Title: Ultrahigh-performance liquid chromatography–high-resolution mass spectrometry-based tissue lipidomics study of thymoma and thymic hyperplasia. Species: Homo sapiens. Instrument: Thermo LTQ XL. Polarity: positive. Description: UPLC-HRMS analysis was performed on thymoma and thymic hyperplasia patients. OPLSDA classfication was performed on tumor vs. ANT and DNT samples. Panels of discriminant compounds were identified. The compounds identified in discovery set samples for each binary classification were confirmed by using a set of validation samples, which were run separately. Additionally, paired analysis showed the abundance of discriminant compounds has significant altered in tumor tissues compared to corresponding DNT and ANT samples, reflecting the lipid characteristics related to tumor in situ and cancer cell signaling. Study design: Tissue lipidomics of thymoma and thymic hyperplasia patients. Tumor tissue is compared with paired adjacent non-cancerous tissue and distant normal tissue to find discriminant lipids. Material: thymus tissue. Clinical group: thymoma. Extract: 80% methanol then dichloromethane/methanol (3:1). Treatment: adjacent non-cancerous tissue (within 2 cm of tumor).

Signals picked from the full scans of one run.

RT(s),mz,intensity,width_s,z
333,250.956,1.2e5,14,1
334,102.127,3.5e5,7,-
335,806.569,3.2e5,10,1
336,132.101,8.1e4,6,-
337,584.560,1.2e5,7,1
337,174.160,8.5e4,28,-
338,102.127,3.8e5,18,-
339,145.169,8.0e4,15,-
340,756.553,1.2e5,14,1
341,780.553,1.3e5,9,1
343,102.127,3.5e5,8,1
343,121.122,9.8e4,4,-
343,842.589,7.4e4,8,1
344,689.559,2.7e5,8,1
344,876.558,9.7e4,8,1
344,369.351,8.5e4,9,1
346,102.127,3.1e5,7,-
350,174.160,8.6e4,8,-
350,145.169,8.1e4,15,-
352,102.127,3.2e5,8,-
352,782.569,2.2e5,10,1
354,102.127,3.2e5,7,-
356,121.122,1.0e5,13,-
358,540.534,4.3e6,11,1
360,121.122,1.0e5,4,-
360,118.086,9.4e4,11,-
362,145.169,7.5e4,7,-
363,102.127,3.3e5,19,-
367,536.164,1.9e6,12,1
367,174.160,8.6e4,10,-
368,145.169,8.0e4,22,-
369,132.101,8.1e4,15,-
371,240.268,1.2e5,10,1
377,121.122,9.2e4,18,-
378,102.127,3.4e5,11,-
379,806.569,2.2e5,11,1
383,576.549,1.2e5,9,1
384,132.101,8.2e4,19,-
385,102.127,3.5e5,10,-
385,121.122,9.9e4,11,-
386,118.086,9.8e4,12,-
387,102.127,3.4e5,4,-
389,174.160,9.0e4,41,-
392,177.033,1.1e5,27,-
399,703.575,6.5e6,13,1
400,706.537,2.9e5,12,1
403,102.127,2.6e5,12,-
405,102.127,2.5e5,7,-
405,536.502,1.6e5,9,1
410,732.554,6.3e5,17,1
410,121.122,1.0e5,8,-
411,782.570,3.8e6,13,1
411,729.589,1.1e5,12,1
412,118.086,9.0e4,6,-
414,102.127,2.7e5,4,-
417,808.585,7.5e5,13,1
419,538.518,6.6e5,12,1
419,177.033,1.1e5,6,-
419,118.086,8.9e4,14,-
420,102.127,3.0e5,9,-
422,102.127,2.9e5,8,-
425,102.127,2.9e5,6,-
429,121.122,1.1e5,14,-
432,758.570,9.9e6,14,1
435,121.122,1.1e5,5,1
438,784.584,1.5e6,14,1
439,740.523,4.3e5,12,1
439,102.127,2.3e5,5,-
444,177.033,1.0e5,10,-
445,705.590,7.3e5,14,1
445,102.127,2.8e5,4,-
445,766.537,2.0e5,12,1
445,174.160,7.4e4,14,-
447,102.127,2.9e5,11,-
447,632.523,1.4e5,11,1
448,660.555,1.9e5,12,1
448,132.101,8.0e4,14,-
453,904.591,5.0e5,12,1
453,177.033,1.1e5,21,-
455,102.127,2.9e5,4,-
458,102.127,2.9e5,9,-
458,121.122,9.8e4,13,-
461,720.553,1.4e5,13,1
461,118.086,9.7e4,26,-
462,717.589,1.3e5,12,1
463,785.588,4.9e5,15,1
463,716.522,4.9e5,12,1
463,121.122,9.2e4,7,-
467,102.127,2.9e5,6,-
468,102.127,2.9e5,9,-
468,742.537,1.9e5,11,1
468,177.033,1.1e5,19,-
469,177.033,1.0e5,3,-
469,810.599,1.0e5,13,1
475,102.127,3.1e5,12,-
477,121.122,1.0e5,13,-
478,610.184,2.9e6,14,1
478,568.565,8.0e5,13,1
485,768.590,2.5e5,14,1
485,756.553,1.3e5,12,1
486,102.127,3.2e5,17,-
486,118.086,9.0e4,11,-
488,794.605,2.4e5,13,1
489,102.127,3.0e5,5,-
490,177.033,1.0e5,7,-
490,121.122,9.6e4,15,-
493,788.543,1.8e5,20,1
494,102.127,3.3e5,8,-
494,132.101,8.1e4,22,-
496,102.127,3.0e5,6,1
497,772.584,1.2e5,12,1
497,145.169,7.4e4,22,-
499,102.127,3.3e5,6,1
499,174.160,8.3e4,20,-
501,810.600,1.8e5,13,1
501,834.600,1.6e5,12,1
507,121.122,1.0e5,13,-
508,708.511,1.8e6,15,1
508,680.480,6.9e5,13,1
508,102.127,3.1e5,10,-
509,736.542,1.4e5,13,-
510,744.589,2.4e5,15,1
510,118.086,8.2e4,11,-
510,732.552,7.9e4,12,1
515,770.605,1.4e5,13,1
516,102.127,3.2e5,14,-
518,177.033,1.1e5,72,-
520,636.555,9.8e4,9,1
521,608.523,8.6e4,16,1
523,102.127,2.4e5,5,-
525,538.518,9.5e5,13,1
525,583.576,2.7e5,10,1
525,102.127,2.3e5,5,-
529,734.570,1.4e7,16,1
529,121.122,1.2e5,21,-
532,121.122,1.1e5,6,-
532,734.604,7.4e4,14,1
533,731.608,2.4e6,17,1
533,737.576,1.6e5,14,1
535,792.551,1.3e5,12,1
535,760.551,7.5e4,17,1
537,102.127,1.7e5,8,-
538,121.122,1.3e5,13,-
540,760.585,1.4e7,17,1
544,810.601,4.7e6,15,1
546,836.614,1.6e5,13,1
547,634.540,7.4e5,14,1
551,662.571,4.0e5,16,1
552,102.127,2.4e5,7,-
552,132.101,8.4e4,30,-
555,102.127,2.6e5,5,-
560,118.086,8.5e4,5,-
562,102.127,2.9e5,7,-
564,102.127,2.7e5,5,-
570,121.122,1.1e5,18,-
570,118.086,8.9e4,14,-
571,786.601,7.3e6,19,1
571,102.127,2.4e5,10,-
579,718.538,7.8e5,16,1
579,121.122,1.2e5,9,-
580,177.033,9.2e4,7,-
582,768.554,3.2e6,16,1
583,794.566,1.4e5,14,1
583,121.122,1.3e5,11,-
586,118.086,9.4e4,14,-
587,132.101,8.7e4,28,-
589,102.127,2.5e5,4,-
591,132.101,7.8e4,28,-
593,102.127,3.0e5,5,-
595,733.621,2.3e5,16,1
595,145.169,7.2e4,19,-
596,177.033,1.1e5,9,-
596,118.085,9.0e4,12,1
596,174.160,8.3e4,55,-
600,102.127,3.1e5,12,-
603,177.033,1.0e5,16,-
603,118.086,8.9e4,7,-
607,102.127,2.8e5,15,-
609,118.086,8.9e4,4,-
611,684.203,2.8e6,17,1
611,712.233,2.4e5,15,1
611,748.583,1.3e5,17,1
614,744.554,1.4e6,17,1
614,812.616,9.8e5,18,1
614,790.559,5.9e5,32,1
614,121.122,1.1e5,17,-
615,118.086,8.9e4,9,-
616,177.033,1.0e5,5,-
620,102.127,3.0e5,5,-
621,774.599,1.3e5,16,1
623,177.033,1.0e5,10,-
626,118.086,9.1e4,10,-
627,132.101,7.9e4,49,-
627,174.160,7.7e4,16,-
629,720.590,7.4e5,21,1
631,102.127,3.1e5,14,-
631,121.122,1.0e5,17,-
632,177.033,1.0e5,5,-
633,102.127,2.9e5,4,-
635,746.605,6.2e5,23,1
635,102.127,3.1e5,5,-
635,177.033,1.1e5,27,-
639,102.127,3.0e5,4,-
641,118.086,9.5e4,12,-
642,596.596,4.2e5,16,1
643,688.586,1.2e5,15,1
643,660.554,9.4e4,14,1
643,796.619,8.5e4,16,1
644,784.584,1.6e5,15,1
645,102.127,3.0e5,4,-
645,121.122,1.1e5,12,-
646,612.554,8.9e4,15,1
649,102.127,3.3e5,10,-
656,770.569,3.2e5,17,1
656,121.122,1.0e5,8,-
657,118.086,9.3e4,9,-
659,102.127,3.6e5,13,-
659,174.160,8.4e4,29,-
662,102.127,3.1e5,6,-
663,550.554,1.2e5,16,1
663,838.631,1.2e5,16,1
663,118.086,9.0e4,9,-
664,174.160,9.5e4,32,1
665,177.033,1.1e5,10,-
668,132.101,7.8e4,8,-
670,145.169,8.5e4,97,-
671,118.086,9.1e4,21,-
677,132.101,7.9e4,19,-
677,760.584,7.8e4,15,1
677,772.620,7.2e4,19,1
678,610.540,1.1e6,16,1
678,638.570,8.2e5,19,1
678,102.127,3.2e5,18,-
678,121.122,1.1e5,4,-
682,102.127,2.9e5,7,-
686,636.556,1.1e6,17,1
687,118.086,8.3e4,11,-
689,664.587,7.2e5,20,1
689,102.127,3.1e5,10,-
689,121.122,1.0e5,15,-
692,177.033,1.1e5,22,-
693,102.127,3.1e5,5,-
697,121.122,9.8e4,5,-
701,762.601,1.9e6,20,1
701,102.127,2.9e5,11,-
701,566.549,8.3e4,13,1
702,118.086,9.6e4,15,-
706,759.638,1.2e6,21,1
707,796.583,2.0e5,17,1
709,102.127,2.5e5,7,-
711,121.122,1.1e5,16,-
712,788.617,3.4e6,23,1
714,811.668,8.9e5,21,1
717,102.127,2.8e5,7,-
718,118.086,8.6e4,16,-
719,785.654,2.9e5,21,1
720,102.127,2.8e5,3,-
726,132.101,8.5e4,29,-
727,177.033,1.1e5,4,-
727,121.122,9.6e4,3,-
728,121.122,1.0e5,13,-
729,578.585,1.1e5,17,1
730,814.631,1.6e5,23,1
730,177.033,1.1e5,11,-
730,174.160,8.7e4,40,-
731,132.101,7.6e4,6,-
732,118.086,9.0e4,8,-
735,102.127,3.4e5,15,-
738,145.169,7.4e4,5,-
739,118.086,9.4e4,9,-
740,102.127,3.5e5,8,-
741,646.612,1.6e5,22,1
744,174.160,9.6e4,10,-
744,118.085,9.2e4,9,-
744,145.169,7.4e4,19,-
745,102.127,3.7e5,6,-
747,121.122,1.0e5,16,-
747,132.101,8.0e4,8,-
748,102.127,3.5e5,5,-
750,102.127,3.5e5,6,-
754,102.127,3.4e5,8,-
755,121.122,9.0e4,5,-
755,620.596,7.5e4,19,1
756,174.160,8.9e4,16,-
758,177.033,1.1e5,17,-
762,747.572,5.6e5,20,-
763,121.122,9.0e4,4,-
765,746.569,1.2e6,21,-
765,748.574,1.1e5,16,-
766,132.101,8.5e4,16,-
770,102.127,3.1e5,4,-
770,121.122,1.1e5,17,-
778,102.127,3.5e5,10,-
780,177.033,1.1e5,37,-
783,102.127,3.5e5,6,1
786,102.127,3.7e5,11,1
786,174.160,9.4e4,33,-
786,145.169,7.9e4,9,1
787,121.122,1.1e5,9,-
787,118.086,9.9e4,8,-
790,132.101,7.6e4,25,-
795,145.169,7.7e4,15,-
796,102.127,3.6e5,10,-
799,121.122,1.1e5,4,-
802,102.127,3.5e5,6,-
805,102.127,3.4e5,6,-
806,758.222,1.6e6,21,1
806,786.252,1.8e5,18,1
807,121.122,1.1e5,8,-
812,145.169,7.5e4,7,-
815,174.160,9.1e4,19,-
816,102.127,3.8e5,14,-
817,121.122,1.1e5,11,-
817,118.086,9.1e4,19,-
819,174.160,9.1e4,13,-
820,102.127,3.8e5,11,-
824,121.122,1.1e5,9,-
828,102.127,3.5e5,6,-
828,748.621,2.1e5,18,1
829,118.086,9.0e4,19,-
832,174.160,8.3e4,4,-
832,690.601,7.7e4,10,1
834,662.570,1.1e5,10,1
836,774.635,8.0e4,13,1
837,612.555,6.4e5,12,1
837,640.586,5.1e5,13,1
837,121.122,1.5e5,12,-
839,132.101,8.4e4,33,-
840,429.404,1.0e5,175,-
841,638.571,6.9e5,10,1
841,624.628,2.1e5,12,1
842,666.602,4.5e5,12,1
846,177.033,1.2e5,14,-
849,578.586,3.5e5,9,1
849,623.644,1.2e5,7,1
849,436.341,1.1e5,136,1
850,102.127,3.7e5,6,-
854,102.127,3.1e5,8,-
858,813.685,9.3e6,10,1
859,790.631,1.1e5,8,1
861,816.644,1.1e5,10,1
862,632.633,5.0e5,8,1
863,787.670,7.5e6,9,1
863,646.612,3.1e5,7,1
863,647.457,1.0e5,7,1
866,121.122,2.5e5,8,-
867,648.628,7.6e5,15,1
867,606.617,6.3e5,8,1
867,620.596,1.6e5,6,1
868,118.086,1.0e5,32,-
870,102.127,3.3e5,12,-
870,121.122,2.5e5,9,-
870,622.612,1.8e5,8,1
874,810.681,1.7e5,6,1
874,118.086,9.9e4,12,-
874,800.615,9.1e4,7,1
875,774.600,1.4e5,6,1
876,177.033,1.5e5,30,-
877,102.127,3.8e5,8,-
877,121.122,2.5e5,4,-
877,784.665,1.2e5,5,1
878,815.700,4.7e5,7,1
882,832.242,2.8e6,7,1
882,860.271,3.1e5,5,1
882,789.684,2.1e5,7,1
883,102.127,3.7e5,12,-
886,801.685,1.7e6,7,1
888,620.633,1.1e5,5,1
890,102.127,4.0e5,5,-
890,642.601,8.6e4,9,1
891,614.570,7.8e4,9,1
892,102.127,4.1e5,6,-
892,640.586,1.4e5,7,1
892,668.617,9.0e4,6,1
893,708.510,8.6e4,33,1
896,632.633,4.1e5,6,1
896,677.691,1.4e5,6,1
897,102.127,4.1e5,7,-
898,606.617,5.5e5,7,1
898,651.675,1.6e5,6,1
899,177.033,1.5e5,34,-
899,118.086,1.1e5,31,-
902,841.715,2.3e5,6,1
902,693.686,1.7e5,6,1
902,132.101,1.1e5,64,-
903,648.629,5.6e5,9,1
905,815.701,6.4e6,7,1
905,772.273,1.1e5,12,-
906,622.612,1.6e5,6,1
907,634.649,4.0e5,7,1
908,102.127,3.6e5,8,-
910,121.122,3.3e5,11,-
910,650.643,1.7e5,7,1
911,100.697,1.1e5,4,-
911,100.919,8.8e4,4,-
912,906.261,1.9e6,6,1
912,100.808,1.0e5,6,3
913,102.127,4.4e5,7,-
913,934.289,2.1e5,5,1
913,132.101,1.1e5,10,-
